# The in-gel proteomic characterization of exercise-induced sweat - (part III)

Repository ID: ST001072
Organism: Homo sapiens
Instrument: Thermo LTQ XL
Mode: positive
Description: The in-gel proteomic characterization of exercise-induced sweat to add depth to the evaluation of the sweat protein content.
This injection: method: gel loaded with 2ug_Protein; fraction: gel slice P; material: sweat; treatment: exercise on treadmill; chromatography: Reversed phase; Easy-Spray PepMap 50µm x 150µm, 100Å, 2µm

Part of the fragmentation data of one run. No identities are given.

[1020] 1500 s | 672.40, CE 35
| m/z | rel. int. |
|---|---|
| 628.47 | 100 |
| 255.09 | 35 |
| 654.58 | 31 |
| 272.16 | 15 |
| 655.56 | 14 |
| 270.08 | 8 |
| 642.46 | 7 |
| 637.49 | 6 |
| 543.47 | 6 |
| 593.44 | 6 |
| 610.43 | 6 |
| 653.83 | 5 |
| 472.43 | 5 |
| 385.31 | 5 |

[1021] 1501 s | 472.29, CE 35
| m/z | rel. int. |
|---|---|
| 255.08 | 100 |
| 272.28 | 38 |
| 454.28 | 21 |
| 442.33 | 17 |
| 175.05 | 17 |
| 212.19 | 13 |
| 455.24 | 10 |
| 158.14 | 9 |
| 140.13 | 7 |
| 280.16 | 7 |
| 436.24 | 4 |
| 230.17 | 3 |
| 463.52 | 3 |
| 437.38 | 3 |

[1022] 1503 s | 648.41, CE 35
| m/z | rel. int. |
|---|---|
| 422.33 | 100 |
| 275.21 | 28 |
| 374.18 | 20 |
| 474.32 | 19 |
| 389.26 | 17 |
| 417.33 | 17 |
| 630.40 | 16 |
| 502.20 | 14 |
| 445.24 | 13 |
| 332.06 | 12 |
| 204.09 | 11 |
| 329.28 | 10 |
| 361.25 | 10 |
| 227.05 | 9 |

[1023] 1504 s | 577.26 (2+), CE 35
| m/z | rel. int. |
|---|---|
| 568.50 | 100 |
| 446.42 | 98 |
| 437.45 | 55 |
| 513.47 | 49 |
| 559.54 | 19 |
| 382.35 | 18 |
| 504.24 | 10 |
| 477.90 | 6 |
| 1025.50 | 6 |
| 495.04 | 5 |
| 410.86 | 4 |
| 558.32 | 4 |
| 401.72 | 4 |
| 537.95 | 4 |

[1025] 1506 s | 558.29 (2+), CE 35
| m/z | rel. int. |
|---|---|
| 782.52 | 100 |
| 391.84 | 71 |
| 853.51 | 48 |
| 549.41 | 47 |
| 685.46 | 46 |
| 427.30 | 42 |
| 263.09 | 31 |
| 334.11 | 23 |
| 540.50 | 15 |
| 385.09 | 9 |
| 217.06 | 7 |
| 413.09 | 7 |
| 289.21 | 7 |
| 235.16 | 6 |

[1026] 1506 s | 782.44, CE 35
| m/z | rel. int. |
|---|---|
| 764.54 | 100 |
| 654.47 | 97 |
| 636.37 | 80 |
| 494.34 | 68 |
| 565.36 | 63 |
| 466.33 | 37 |
| 395.22 | 33 |
| 537.46 | 24 |
| 324.17 | 24 |
| 608.41 | 20 |
| 685.48 | 15 |
| 459.34 | 11 |
| 588.37 | 9 |
| 618.34 | 6 |

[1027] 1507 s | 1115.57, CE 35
| m/z | rel. int. |
|---|---|
| 853.59 | 100 |
| 782.56 | 27 |
| 636.38 | 13 |
| 852.85 | 12 |
| 565.41 | 11 |
| 707.46 | 10 |
| 969.46 | 9 |
| 494.29 | 8 |
| 827.55 | 8 |
| 898.49 | 7 |
| 710.36 | 7 |
| 1097.63 | 6 |
| 781.60 | 5 |
| 466.33 | 5 |

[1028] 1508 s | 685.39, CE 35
| m/z | rel. int. |
|---|---|
| 539.27 | 100 |
| 459.33 | 82 |
| 440.25 | 69 |
| 298.21 | 61 |
| 468.28 | 52 |
| 397.22 | 41 |
| 667.46 | 37 |
| 369.18 | 36 |
| 511.25 | 31 |
| 289.30 | 29 |
| 557.25 | 24 |
| 227.09 | 23 |
| 521.31 | 22 |
| 649.45 | 22 |

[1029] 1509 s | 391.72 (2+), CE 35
| m/z | rel. int. |
|---|---|
| 343.38 | 100 |
| 685.42 | 70 |
| 636.38 | 28 |
| 686.47 | 22 |
| 588.41 | 13 |
| 565.39 | 11 |
| 654.55 | 9 |
| 494.26 | 9 |
| 147.01 | 8 |
| 129.08 | 8 |
| 637.51 | 7 |
| 459.35 | 6 |
| 324.19 | 6 |
| 130.07 | 5 |

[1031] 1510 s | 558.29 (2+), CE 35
| m/z | rel. int. |
|---|---|
| 782.55 | 100 |
| 391.86 | 74 |
| 853.52 | 50 |
| 685.46 | 44 |
| 427.32 | 43 |
| 549.37 | 43 |
| 263.07 | 33 |
| 334.13 | 22 |
| 540.50 | 14 |
| 385.14 | 9 |
| 217.09 | 8 |
| 289.23 | 7 |
| 413.06 | 7 |
| 235.09 | 6 |

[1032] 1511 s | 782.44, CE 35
| m/z | rel. int. |
|---|---|
| 764.52 | 100 |
| 654.38 | 94 |
| 636.41 | 81 |
| 494.34 | 70 |
| 565.36 | 68 |
| 466.35 | 39 |
| 395.26 | 32 |
| 537.41 | 26 |
| 324.22 | 22 |
| 608.43 | 22 |
| 685.45 | 15 |
| 459.33 | 12 |
| 588.54 | 11 |
| 618.50 | 7 |

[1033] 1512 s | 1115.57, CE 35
| m/z | rel. int. |
|---|---|
| 853.51 | 100 |
| 782.55 | 28 |
| 636.41 | 11 |
| 707.45 | 11 |
| 565.37 | 9 |
| 494.28 | 7 |
| 969.58 | 7 |
| 898.48 | 7 |
| 827.58 | 6 |
| 710.36 | 6 |
| 1097.56 | 6 |
| 395.15 | 5 |
| 685.50 | 4 |
| 764.58 | 4 |

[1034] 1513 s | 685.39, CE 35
| m/z | rel. int. |
|---|---|
| 539.31 | 100 |
| 459.37 | 82 |
| 440.24 | 69 |
| 298.07 | 66 |
| 468.24 | 51 |
| 667.42 | 44 |
| 369.18 | 40 |
| 397.21 | 40 |
| 511.29 | 31 |
| 289.33 | 28 |
| 557.37 | 24 |
| 521.30 | 24 |
| 649.42 | 22 |
| 227.02 | 20 |

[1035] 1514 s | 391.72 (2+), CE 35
| m/z | rel. int. |
|---|---|
| 343.36 | 100 |
| 685.46 | 71 |
| 636.42 | 27 |
| 686.54 | 20 |
| 588.46 | 14 |
| 565.38 | 12 |
| 129.06 | 9 |
| 494.31 | 8 |
| 654.55 | 8 |
| 637.43 | 7 |
| 459.35 | 7 |
| 147.15 | 7 |
| 130.15 | 6 |
| 324.22 | 5 |

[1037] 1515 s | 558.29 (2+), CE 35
| m/z | rel. int. |
|---|---|
| 782.54 | 100 |
| 391.82 | 70 |
| 853.55 | 51 |
| 685.46 | 45 |
| 549.33 | 43 |
| 427.25 | 37 |
| 263.05 | 34 |
| 334.11 | 22 |
| 540.61 | 12 |
| 385.11 | 9 |
| 217.10 | 8 |
| 412.98 | 7 |
| 289.21 | 6 |
| 235.14 | 6 |

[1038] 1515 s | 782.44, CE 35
| m/z | rel. int. |
|---|---|
| 654.36 | 100 |
| 764.51 | 99 |
| 636.47 | 82 |
| 494.36 | 70 |
| 565.40 | 66 |
| 466.31 | 40 |
| 395.23 | 34 |
| 537.41 | 25 |
| 324.18 | 24 |
| 608.49 | 22 |
| 685.41 | 17 |
| 459.33 | 11 |
| 588.40 | 10 |
| 618.39 | 7 |

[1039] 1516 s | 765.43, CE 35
| m/z | rel. int. |
|---|---|
| 506.31 | 100 |
| 393.30 | 76 |
| 373.23 | 75 |
| 520.18 | 72 |
| 619.38 | 70 |
| 260.08 | 57 |
| 471.28 | 55 |
| 574.32 | 39 |
| 492.29 | 36 |
| 591.31 | 32 |
| 602.35 | 25 |
| 443.11 | 25 |
| 261.21 | 22 |
| 730.46 | 22 |

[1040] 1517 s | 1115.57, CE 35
| m/z | rel. int. |
|---|---|
| 853.58 | 100 |
| 782.52 | 28 |
| 852.88 | 14 |
| 636.43 | 13 |
| 707.47 | 12 |
| 565.46 | 11 |
| 969.50 | 8 |
| 827.44 | 8 |
| 494.35 | 8 |
| 898.44 | 7 |
| 1097.58 | 7 |
| 710.38 | 6 |
| 395.28 | 5 |
| 641.39 | 5 |

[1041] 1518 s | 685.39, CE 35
| m/z | rel. int. |
|---|---|
| 539.32 | 100 |
| 459.33 | 79 |
| 440.29 | 67 |
| 298.14 | 64 |
| 468.28 | 50 |
| 369.20 | 41 |
| 397.18 | 39 |
| 667.52 | 33 |
| 511.28 | 33 |
| 289.23 | 28 |
| 521.30 | 24 |
| 450.23 | 21 |
| 649.44 | 21 |
| 557.40 | 19 |

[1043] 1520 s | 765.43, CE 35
| m/z | rel. int. |
|---|---|
| 506.35 | 100 |
| 393.32 | 77 |
| 520.24 | 77 |
| 619.34 | 72 |
| 373.21 | 65 |
| 260.05 | 56 |
| 471.19 | 55 |
| 591.34 | 40 |
| 574.36 | 38 |
| 492.33 | 34 |
| 372.57 | 31 |
| 602.37 | 30 |
| 730.57 | 25 |
| 261.05 | 25 |

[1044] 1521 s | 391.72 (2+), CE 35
| m/z | rel. int. |
|---|---|
| 343.33 | 100 |
| 685.44 | 72 |
| 636.39 | 28 |
| 686.45 | 18 |
| 588.38 | 13 |
| 565.43 | 12 |
| 654.42 | 11 |
| 494.30 | 9 |
| 129.07 | 9 |
| 147.05 | 8 |
| 637.51 | 7 |
| 459.39 | 6 |
| 324.16 | 6 |
| 130.06 | 6 |

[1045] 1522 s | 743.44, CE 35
| m/z | rel. int. |
|---|---|
| 725.51 | 100 |
| 699.55 | 47 |
| 255.16 | 24 |
| 320.11 | 18 |
| 436.16 | 17 |
| 272.10 | 16 |
| 337.08 | 14 |
| 454.29 | 12 |
| 726.60 | 11 |
| 713.54 | 10 |
| 472.35 | 8 |
| 681.51 | 6 |
| 664.53 | 6 |
| 571.61 | 5 |

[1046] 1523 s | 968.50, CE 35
| m/z | rel. int. |
|---|---|
| 853.58 | 100 |
| 782.57 | 94 |
| 565.49 | 20 |
| 636.42 | 19 |
| 822.47 | 18 |
| 494.24 | 16 |
| 634.28 | 16 |
| 951.65 | 15 |
| 950.83 | 15 |
| 705.40 | 14 |
| 751.53 | 14 |
| 764.69 | 11 |
| 654.46 | 10 |
| 563.29 | 10 |

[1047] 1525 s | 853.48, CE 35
| m/z | rel. int. |
|---|---|
| 707.46 | 100 |
| 636.49 | 68 |
| 565.37 | 60 |
| 835.52 | 36 |
| 685.46 | 28 |
| 494.29 | 24 |
| 608.53 | 21 |
| 324.17 | 20 |
| 834.45 | 20 |
| 537.43 | 19 |
| 395.33 | 19 |
| 679.53 | 18 |
| 466.33 | 17 |
| 782.48 | 12 |

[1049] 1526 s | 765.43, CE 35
| m/z | rel. int. |
|---|---|
| 506.37 | 100 |
| 373.22 | 76 |
| 393.28 | 76 |
| 520.27 | 66 |
| 619.34 | 65 |
| 260.09 | 53 |
| 471.23 | 52 |
| 591.41 | 41 |
| 492.28 | 38 |
| 574.46 | 32 |
| 602.36 | 29 |
| 730.44 | 25 |
| 443.10 | 25 |
| 261.11 | 24 |

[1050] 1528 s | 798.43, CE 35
| m/z | rel. int. |
|---|---|
| 780.40 | 100 |
| 681.37 | 83 |
| 663.45 | 37 |
| 568.35 | 25 |
| 550.36 | 20 |
| 762.43 | 10 |
| 368.34 | 9 |
| 653.48 | 9 |
| 540.37 | 5 |
| 645.42 | 5 |
| 251.18 | 4 |
| 522.36 | 4 |
| 635.35 | 3 |
| 669.40 | 2 |

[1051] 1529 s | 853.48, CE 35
| m/z | rel. int. |
|---|---|
| 707.44 | 100 |
| 636.39 | 67 |
| 565.38 | 56 |
| 835.54 | 29 |
| 685.51 | 29 |
| 494.26 | 23 |
| 608.40 | 19 |
| 324.25 | 18 |
| 537.42 | 18 |
| 679.45 | 18 |
| 395.22 | 17 |
| 466.48 | 14 |
| 782.49 | 12 |
| 459.42 | 11 |

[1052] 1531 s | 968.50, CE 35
| m/z | rel. int. |
|---|---|
| 853.55 | 100 |
| 782.53 | 84 |
| 565.34 | 22 |
| 636.49 | 18 |
| 951.63 | 15 |
| 822.59 | 15 |
| 634.37 | 14 |
| 764.52 | 14 |
| 751.50 | 14 |
| 494.45 | 13 |
| 733.38 | 12 |
| 705.41 | 11 |
| 680.38 | 11 |
| 950.72 | 10 |

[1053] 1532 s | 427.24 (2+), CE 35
| m/z | rel. int. |
|---|---|
| 685.43 | 100 |
| 391.85 | 31 |
| 343.24 | 18 |
| 168.97 | 10 |
| 409.11 | 8 |
| 141.06 | 6 |
| 418.06 | 3 |
| 357.04 | 2 |

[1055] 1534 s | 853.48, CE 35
| m/z | rel. int. |
|---|---|
| 707.41 | 100 |
| 636.36 | 76 |
| 565.30 | 63 |
| 835.48 | 34 |
| 685.47 | 32 |
| 494.28 | 25 |
| 324.18 | 22 |
| 608.35 | 21 |
| 537.39 | 20 |
| 395.20 | 19 |
| 679.54 | 19 |
| 466.22 | 18 |
| 782.54 | 12 |
| 834.41 | 11 |
